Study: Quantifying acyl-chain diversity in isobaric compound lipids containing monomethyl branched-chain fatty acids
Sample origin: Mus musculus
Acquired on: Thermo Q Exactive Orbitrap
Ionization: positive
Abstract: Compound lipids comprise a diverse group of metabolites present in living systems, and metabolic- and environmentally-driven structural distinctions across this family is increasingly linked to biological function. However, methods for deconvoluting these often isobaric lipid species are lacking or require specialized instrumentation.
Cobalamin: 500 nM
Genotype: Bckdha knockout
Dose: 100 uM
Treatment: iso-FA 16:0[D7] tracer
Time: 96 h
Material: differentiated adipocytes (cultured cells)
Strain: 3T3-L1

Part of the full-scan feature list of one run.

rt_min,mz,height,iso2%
23.24,780.7791,9.6e5,15
23.24,587.5028,7.5e5,-
23.24,821.7378,6.7e5,-
23.24,846.7569,6.5e5,-
23.24,698.6286,5.9e5,-
23.24,818.7226,5.6e5,-
23.24,830.5860,4.4e5,109
23.24,822.8255,4.2e5,-
23.24,794.7950,3.3e5,-
23.25,808.8101,4.5e5,25
23.25,751.7375,3.8e5,-
23.27,726.7321,1.3e6,13
23.27,892.7949,3.7e5,-
23.28,866.7788,7.6e5,27
23.28,871.7340,7.2e5,13
23.28,778.7625,6.8e5,-
23.28,864.7641,6.4e5,-
23.28,577.5188,5.2e5,-
23.28,575.5028,5.0e5,-
23.28,890.7795,4.1e5,-
23.31,493.4075,1.3e6,-
23.31,551.5030,5.6e5,-
23.31,845.7169,5.2e5,-
23.31,840.7628,4.8e5,-
23.34,500.4682,5.6e5,-
23.34,785.7348,4.4e5,-
23.35,875.7664,1.4e6,-
23.35,813.7659,1.3e6,-
23.35,855.8136,1.1e6,22
23.35,770.7126,8.7e5,-
23.35,880.7215,4.9e5,-
23.37,799.7498,3.3e6,-
23.37,827.7816,1.5e6,-
23.37,841.7979,1.3e6,18
23.37,873.6783,1.1e6,-
23.37,792.6487,9.1e5,18
23.37,819.6467,5.2e5,28
23.38,814.6912,2.3e6,-
23.38,840.7071,2.0e6,-
23.38,801.7644,1.5e6,22
23.38,744.6978,6.3e5,-
23.40,815.7800,1.3e6,18
23.40,787.7500,1.2e6,25
23.40,766.6328,6.9e5,21
23.40,845.6621,5.1e5,-
23.41,829.7961,1.0e6,15
23.41,544.5671,3.6e5,-
23.41,474.4529,3.1e5,-
23.43,719.6881,2.9e6,13
23.43,802.6906,1.6e6,-
23.43,472.4369,3.2e5,-
23.44,817.6092,3.0e6,15
23.44,840.6806,1.2e6,-
23.44,839.6659,6.3e5,-
23.44,854.7023,5.7e5,-
23.44,852.7077,5.0e5,-
23.44,882.7303,4.5e5,23
23.44,833.5835,3.9e5,-
23.44,645.4869,3.3e5,-
23.44,535.3776,3.2e5,-
23.45,899.6948,4.9e5,-
23.45,467.3147,3.3e5,-
23.48,894.7371,1.8e6,32
23.48,854.7977,4.3e5,-
23.48,773.6640,3.7e5,-
23.50,811.6198,3.4e6,-
23.50,547.4712,3.0e6,-
23.50,806.7218,2.8e6,-
23.50,493.4245,2.2e6,-
23.50,804.7056,1.7e6,-
23.50,785.6055,1.5e6,19
23.50,1568.3044,1.2e6,44
23.50,873.6789,1.2e6,-
23.50,521.4568,1.1e6,-
23.50,850.7801,7.2e5,-
23.50,863.6345,4.9e5,-
23.50,854.6094,4.3e5,-
23.50,847.6661,3.1e5,-
23.51,794.7177,1.8e6,-
23.51,1542.2896,9.8e5,97
23.51,796.7279,4.9e5,-
23.53,808.7360,2.0e6,18
23.53,1516.2750,5.5e5,66
23.53,465.3930,5.5e5,-
23.53,467.4087,4.7e5,-
23.54,743.6152,2.9e6,13
23.54,853.6063,5.5e5,-
23.54,522.4594,3.9e5,-
23.56,840.7071,1.8e6,-
23.56,822.7512,1.4e6,-
23.56,871.6784,9.6e5,-
23.56,795.7219,8.6e5,-
23.56,766.7586,6.8e5,-
23.56,369.3355,6.0e5,-
23.56,759.5888,4.5e5,-
23.57,740.7446,3.8e5,-
23.57,845.6608,3.8e5,-
23.58,537.5229,6.0e5,-
23.58,642.6017,4.2e5,-
23.64,717.5991,6.3e5,-
23.64,782.7191,3.5e5,-
23.66,872.7695,1.1e6,-
23.66,837.6370,8.8e5,-
23.66,878.7222,5.0e5,-
23.67,873.7675,2.9e6,-
23.67,858.7542,9.4e5,-
23.67,886.7858,9.2e5,-
23.67,884.8256,3.6e5,-
23.67,801.7661,3.5e5,-
23.69,733.7036,1.6e6,18
23.69,899.7824,1.5e6,-
23.69,828.7061,9.7e5,-
23.70,813.7663,1.2e6,-
23.70,841.7974,5.5e5,-
23.70,429.2396,5.4e5,-
23.70,869.8301,4.0e5,-
23.70,904.7384,3.4e5,-
23.71,865.6611,1.4e6,101
23.71,843.8106,3.6e5,-
23.71,784.7265,3.6e5,-
23.73,811.7500,1.2e6,-
23.73,913.6673,4.7e5,30
23.73,828.7857,3.8e5,-
23.73,839.6432,3.4e5,81
23.74,850.7808,3.4e6,24
23.74,897.6933,2.6e6,26
23.74,764.5754,2.1e6,10
23.74,876.7985,1.7e6,-
23.74,663.4529,1.6e6,-
23.74,750.5579,1.4e6,17
23.74,761.8070,1.1e6,12
23.74,829.7961,9.1e5,-
23.74,920.7691,8.5e5,-
23.74,796.7341,8.1e5,-
23.74,855.8134,7.3e5,28
23.74,551.5029,5.3e5,-
23.74,565.5669,4.8e5,-
23.74,593.5974,4.3e5,-
23.74,948.8009,4.0e5,-
23.74,666.6863,3.9e5,-
23.74,962.8163,3.4e5,28
23.74,934.7850,3.3e5,-
23.74,566.5691,3.2e5,-
23.77,871.6775,1.2e6,-
23.77,908.7546,3.7e5,-
23.79,862.7845,1.6e6,-
23.79,840.7067,1.2e6,-
23.79,799.6207,1.2e6,20
23.80,834.7532,2.5e6,-
23.80,507.4401,1.4e6,-
23.80,836.7670,9.6e5,-
23.82,757.6309,2.3e6,14
23.82,884.8254,3.6e5,-
23.83,809.6619,2.7e6,17
23.83,850.8565,8.8e5,16
23.83,836.8406,8.2e5,-
23.83,795.7251,7.2e5,-
23.83,822.8251,6.5e5,-
23.83,825.6368,5.2e5,24
23.83,882.7382,4.5e5,-
23.83,773.6050,3.5e5,-
23.84,726.6598,2.3e6,16
23.84,808.8081,1.7e6,21
23.84,779.7707,1.1e6,-
23.84,884.6330,9.0e5,103
23.86,849.7690,3.1e6,-
23.86,847.6772,2.1e6,23
23.86,918.7544,8.2e5,-
23.86,854.7225,7.7e5,-
23.86,864.8721,6.8e5,23
23.86,871.7593,4.6e5,-
23.86,898.7877,3.7e5,-
23.86,801.7095,3.4e5,-
23.87,858.6173,2.1e6,103
23.87,856.7376,8.7e5,-
23.87,912.8005,3.9e5,29
23.87,884.7705,3.6e5,-
23.87,865.5712,3.5e5,-
23.90,824.8387,3.2e5,-
23.92,834.6004,3.9e5,-
23.92,832.6027,3.3e5,-
23.93,833.8127,5.4e5,-
23.95,901.7090,6.9e5,-
23.95,902.8030,4.7e5,-
23.96,820.6797,2.9e6,17
23.96,1586.4233,1.2e6,62
23.96,903.7985,1.2e6,26
23.96,938.8140,5.8e5,-
23.96,862.6651,5.4e5,-
23.96,952.8288,4.6e5,-
23.96,872.7474,4.2e5,-
23.96,494.4107,3.8e5,-
23.98,873.6926,3.3e6,36
23.98,815.7807,2.8e6,29
23.98,479.3919,2.7e6,-
23.98,502.4838,1.3e6,-
23.98,1560.4073,1.0e6,61
23.98,814.7692,1.0e6,-
23.98,800.6750,8.5e5,-
23.98,832.8093,8.2e5,-
23.98,803.6990,5.6e5,-
23.98,924.7988,5.2e5,-
23.98,788.7534,4.9e5,-
23.98,261.1481,4.7e5,-
23.98,910.7854,4.3e5,-
23.98,872.6918,4.0e5,-
23.99,772.7286,2.8e6,-
23.99,794.6661,1.1e6,-
23.99,520.4444,6.6e5,-
23.99,549.4883,6.5e5,-
23.99,494.4281,3.5e5,-
24.00,556.5308,2.2e6,-
24.00,899.7076,9.8e5,-
24.00,867.8139,9.2e5,-
24.00,839.7809,5.9e5,-
24.00,846.6962,5.3e5,-
24.00,1612.4385,4.1e5,-
24.00,804.7828,3.7e5,-
24.00,1534.3907,3.6e5,62
24.00,889.6717,3.4e5,-
24.02,877.7855,1.7e6,19
24.02,813.7654,1.6e6,-
24.02,854.8003,1.6e6,-
24.02,881.8283,1.1e6,-
24.02,500.4682,6.8e5,-
24.02,554.5146,6.6e5,-
24.02,530.5159,4.1e5,-
24.02,789.7636,3.3e5,-
24.03,909.8548,9.7e5,-
24.05,895.8457,1.5e6,-
24.05,880.7368,1.2e6,-
24.05,1605.3937,7.6e5,-
24.05,480.3950,5.4e5,-
24.05,906.7550,4.3e5,-
24.05,546.3995,3.4e5,-
24.05,474.4531,3.2e5,-
24.06,882.8271,1.5e6,-
24.06,922.7689,8.3e5,-
24.08,818.6184,2.6e6,-
24.08,818.8484,1.6e6,-
24.09,859.7515,2.0e6,-
24.09,801.6973,1.9e6,-
24.09,237.2206,7.2e5,-
24.09,219.2102,3.4e5,-
24.10,204.6791,1.1e6,-
24.10,311.2571,8.2e5,-
24.10,204.9300,5.3e5,-
24.12,793.6333,2.2e6,-
24.12,775.6819,9.9e5,-
24.12,776.6851,8.5e5,-
24.13,854.7238,9.2e5,-
24.15,818.6587,3.0e6,-
24.15,1572.3346,2.2e6,61
24.15,493.4245,2.0e6,-
24.15,575.5024,1.8e6,-
24.15,1600.3588,1.8e6,-
24.16,823.7565,2.6e6,-
24.16,495.4403,2.2e6,-
24.16,663.4533,1.7e6,-
24.16,768.7756,1.6e6,-
24.16,908.8394,1.1e6,-
24.16,1547.3227,9.3e5,-
24.16,764.5739,7.5e5,-
24.16,590.4250,5.7e5,-
24.17,792.6457,3.2e6,-
24.17,813.6368,2.5e6,-
24.17,792.6085,1.5e6,-
24.17,787.6215,6.9e5,-
24.17,628.3747,5.8e5,-
24.19,448.3496,5.0e5,-
24.20,573.4869,1.0e6,-
24.20,1546.3175,7.6e5,-
24.22,794.7901,3.1e6,21
24.22,914.8161,2.5e6,-
24.22,810.7539,1.0e6,-
24.22,523.4721,8.0e5,-
24.22,874.6956,7.2e5,-
24.22,880.7948,3.5e5,-
24.22,445.1198,3.1e5,-
24.23,467.4091,4.8e5,-
24.23,1650.3806,3.8e5,67
24.24,900.7997,2.0e6,-
24.24,904.8095,1.5e6,-
24.24,745.6303,5.6e5,-
24.24,971.8764,5.0e5,-
24.24,957.8602,4.6e5,-
24.24,922.7275,3.8e5,-
24.24,985.8895,3.2e5,-
24.26,929.8318,1.4e6,-
24.26,886.7866,1.2e6,-
24.26,865.6673,1.1e6,-
24.26,880.7371,8.7e5,-
24.26,943.8448,3.9e5,-
24.27,873.7716,2.0e6,-
24.27,928.8289,1.3e6,-
24.27,812.7591,8.5e5,-
24.27,542.5149,4.6e5,-
24.27,970.7859,4.2e5,-
24.27,433.3304,3.3e5,-
24.27,1568.3808,3.1e5,-
24.29,883.8438,9.6e5,-
24.29,944.7676,4.7e5,-
24.29,534.4513,3.3e5,-
24.30,857.8279,2.3e6,33
24.30,843.8125,2.2e6,-
24.30,871.8434,1.8e6,16
24.30,829.7977,1.7e6,-
24.30,786.7440,1.6e6,-
24.30,855.8131,7.4e5,-
24.30,808.6808,6.1e5,-
24.30,897.8595,5.4e5,24
24.30,1593.3964,3.5e5,64
24.30,466.3793,3.2e5,-
24.32,927.8127,1.0e6,-
24.32,516.4993,8.3e5,-
24.33,789.8375,3.1e6,12
24.33,856.7375,2.4e6,-
24.33,841.7961,1.3e6,-
24.33,788.8307,3.3e5,-
24.35,884.8436,1.1e6,-
24.35,893.6929,6.1e5,103
24.36,413.2654,2.4e6,-
24.36,450.3571,2.1e6,-
24.36,925.7239,1.8e6,20
24.36,856.8158,4.5e5,-
24.37,948.7977,4.7e5,-
24.39,815.8540,1.2e6,23
24.39,915.6821,6.7e5,37
24.39,480.3949,5.4e5,-
24.40,880.7151,1.4e6,-
24.40,863.6891,1.2e6,16
24.40,867.6754,1.0e6,103
24.40,916.8323,1.0e6,37
24.40,910.8584,8.0e5,35
24.40,964.8314,7.5e5,33
24.42,437.3447,1.2e6,-
24.42,561.4867,8.9e5,-
24.42,950.8167,7.0e5,72
24.42,853.6658,6.8e5,-
24.42,936.7984,6.2e5,-
24.42,978.8451,5.9e5,51
24.42,435.3209,3.7e5,-
24.43,890.8145,2.8e6,20
24.43,873.6910,1.1e6,-
24.43,828.6546,5.8e5,-
24.43,1600.3651,4.6e5,-
24.45,535.4715,2.0e6,-
24.45,1602.4579,4.7e5,55
24.46,829.7396,1.1e6,-
24.46,1574.3491,4.6e5,46
24.47,864.7998,2.4e6,-
24.47,850.8550,2.4e6,-
24.47,892.9038,2.4e6,25
24.47,876.7114,1.8e6,-
24.47,507.4402,1.5e6,-
24.47,537.5589,1.2e6,-
24.47,822.8236,8.7e5,-
24.47,801.6374,8.2e5,23
24.47,1576.4411,4.9e5,61
24.47,634.4523,4.2e5,-
24.47,954.8422,4.0e5,-
24.47,841.8670,3.6e5,-
24.47,987.9069,3.5e5,-
24.47,945.8609,3.5e5,-
24.47,912.7986,3.3e5,-
24.49,836.7686,3.2e6,23
24.49,837.8424,3.1e6,13
24.49,864.8715,3.0e6,-
24.49,882.7531,2.9e6,-
24.49,822.7542,2.5e6,-
24.49,908.7690,2.3e6,23
24.49,781.7834,1.6e6,-
24.49,509.4560,1.5e6,-
24.49,940.8325,7.4e5,-
24.49,926.8161,5.3e5,-
24.49,919.8440,4.7e5,-
24.49,947.8775,4.6e5,-
24.49,481.4248,3.7e5,-
24.49,913.8078,3.4e5,-
24.49,973.8922,3.3e5,-
24.49,961.8909,3.2e5,-
24.50,790.6915,1.4e6,-
24.50,764.6754,7.2e5,-
24.50,773.7363,6.6e5,-
24.50,931.8371,6.4e5,-
24.50,885.7695,5.4e5,-
24.50,796.7349,5.3e5,-
24.50,933.8617,4.1e5,-
24.50,765.5766,3.8e5,-
24.50,849.8429,3.7e5,-
24.52,875.7084,2.7e6,-
24.52,465.3762,1.6e6,-
24.52,876.8717,7.8e5,-
24.52,824.8407,6.3e5,-
24.52,759.6459,6.3e5,-
24.52,565.5904,6.2e5,-
24.52,946.7836,6.1e5,-
24.52,877.7166,5.4e5,-
24.52,891.6835,3.5e5,-
24.52,848.8374,3.2e5,-
